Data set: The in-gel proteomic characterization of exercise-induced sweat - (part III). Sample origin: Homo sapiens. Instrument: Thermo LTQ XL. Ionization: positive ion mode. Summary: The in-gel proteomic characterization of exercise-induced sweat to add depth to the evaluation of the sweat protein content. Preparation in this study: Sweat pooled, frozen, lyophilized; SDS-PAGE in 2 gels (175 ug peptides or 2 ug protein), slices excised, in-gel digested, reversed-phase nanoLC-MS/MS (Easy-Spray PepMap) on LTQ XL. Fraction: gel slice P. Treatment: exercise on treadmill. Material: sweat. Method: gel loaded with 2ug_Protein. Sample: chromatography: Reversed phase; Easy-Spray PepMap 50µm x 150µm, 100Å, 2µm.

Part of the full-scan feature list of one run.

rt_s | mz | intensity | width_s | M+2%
515 | 1162.781 | 2.6e4 | 182 | -
515 | 1451.743 | 2.4e4 | 268 | -
515 | 1487.757 | 2.4e4 | 267 | -
515 | 794.852 | 2.1e4 | 134 | -
515 | 1984.722 | 1.9e4 | 80 | -
515 | 831.864 | 1.8e4 | 95 | -
515 | 1454.718 | 1.8e4 | 63 | -
515 | 1376.738 | 1.7e4 | 63 | -
515 | 964.899 | 1.7e4 | 229 | -
515 | 888.855 | 1.6e4 | 71 | -
515 | 431.083 | 1.6e4 | 40 | -
515 | 1056.896 | 1.3e4 | 63 | -
523 | 1349.791 | 6.6e4 | 276 | -
523 | 1369.801 | 5.8e4 | 276 | -
523 | 1428.782 | 3.5e4 | 244 | -
523 | 1273.816 | 3.3e4 | 252 | -
523 | 1414.735 | 2.7e4 | 174 | -
523 | 1240.760 | 2.7e4 | 198 | -
523 | 1007.857 | 2.4e4 | 252 | -
523 | 1701.717 | 1.7e4 | 64 | -
523 | 1993.659 | 1.7e4 | 87 | -
523 | 1943.741 | 1.5e4 | 48 | -
523 | 1404.836 | 1.3e4 | 79 | -
523 | 1956.631 | 1.2e4 | 80 | -
531 | 1601.755 | 7.3e4 | 268 | -
531 | 1721.701 | 3.7e4 | 221 | -
531 | 1739.698 | 3.2e4 | 252 | -
531 | 1606.708 | 2.9e4 | 252 | -
531 | 1396.713 | 2.4e4 | 79 | -
531 | 563.930 | 2.2e4 | 134 | -
531 | 1402.840 | 2.1e4 | 229 | -
531 | 1393.762 | 2.0e4 | 182 | -
531 | 1424.744 | 1.8e4 | 260 | -
531 | 1290.847 | 1.7e4 | 127 | -
531 | 584.877 | 1.4e4 | 71 | -
539 | 1487.763 | 2.9e4 | 103 | -
539 | 737.901 | 2.1e4 | 190 | -
539 | 1182.786 | 2.1e4 | 174 | -
539 | 1530.713 | 1.6e4 | 119 | -
547 | 1779.692 | 3.0e4 | 268 | -
547 | 887.874 | 2.6e4 | 276 | -
547 | 1621.749 | 2.5e4 | 221 | -
547 | 986.832 | 1.8e4 | 95 | -
547 | 1347.819 | 1.7e4 | 111 | -
547 | 1666.701 | 1.6e4 | 205 | -
547 | 972.795 | 1.6e4 | 40 | -
547 | 1840.667 | 1.6e4 | 103 | -
555 | 1793.720 | 7.7e4 | 244 | -
555 | 1180.793 | 6.2e4 | 252 | -
555 | 1524.767 | 4.1e4 | 237 | -
555 | 1026.809 | 3.9e4 | 190 | -
555 | 1465.785 | 3.9e4 | 306 | -
555 | 1672.795 | 3.8e4 | 252 | -
555 | 1217.796 | 3.5e4 | 206 | -
555 | 1699.734 | 3.4e4 | 237 | -
555 | 1528.730 | 2.8e4 | 213 | -
555 | 1625.715 | 2.6e4 | 165 | -
555 | 1930.695 | 2.5e4 | 205 | -
555 | 1814.727 | 2.4e4 | 268 | -
555 | 1123.800 | 2.3e4 | 276 | -
555 | 1588.706 | 1.9e4 | 157 | -
555 | 1462.815 | 1.9e4 | 175 | -
555 | 1974.641 | 1.6e4 | 158 | -
555 | 1641.743 | 1.6e4 | 243 | -
555 | 1158.827 | 1.4e4 | 95 | -
555 | 1338.739 | 1.4e4 | 87 | -
555 | 1782.662 | 1.3e4 | 55 | -
555 | 1532.695 | 1.2e4 | 72 | -
563 | 600.893 | 5.4e4 | 260 | -
563 | 1374.755 | 5.4e4 | 291 | -
563 | 1103.802 | 3.8e4 | 134 | -
563 | 948.824 | 3.4e4 | 206 | -
563 | 1735.741 | 3.4e4 | 306 | -
563 | 1540.792 | 3.3e4 | 268 | -
563 | 1873.699 | 3.0e4 | 189 | -
563 | 562.973 | 3.0e4 | 282 | -
563 | 1837.687 | 2.9e4 | 213 | -
563 | 1472.732 | 2.5e4 | 237 | -
563 | 928.886 | 2.1e4 | 190 | -
563 | 1560.795 | 2.1e4 | 276 | -
563 | 1298.760 | 2.1e4 | 229 | -
563 | 1256.786 | 1.9e4 | 221 | -
563 | 371.314 | 1.8e4 | 297 | -
571 | 1469.743 | 3.7e4 | 252 | -
571 | 1798.688 | 3.0e4 | 229 | -
571 | 1409.778 | 3.0e4 | 244 | -
571 | 1870.716 | 2.8e4 | 291 | -
571 | 1024.873 | 2.8e4 | 213 | -
571 | 1790.760 | 2.4e4 | 212 | -
571 | 1297.773 | 2.1e4 | 166 | -
571 | 1471.737 | 1.7e4 | 103 | -
571 | 1439.710 | 1.5e4 | 95 | -
579 | 1157.827 | 7.8e4 | 260 | -
579 | 1659.738 | 6.0e4 | 268 | -
579 | 1063.812 | 5.8e4 | 276 | -
579 | 1315.777 | 5.5e4 | 189 | -
579 | 1833.710 | 4.7e4 | 252 | -
579 | 1929.693 | 4.2e4 | 260 | -
579 | 1769.779 | 4.0e4 | 276 | -
579 | 1490.741 | 3.8e4 | 229 | -
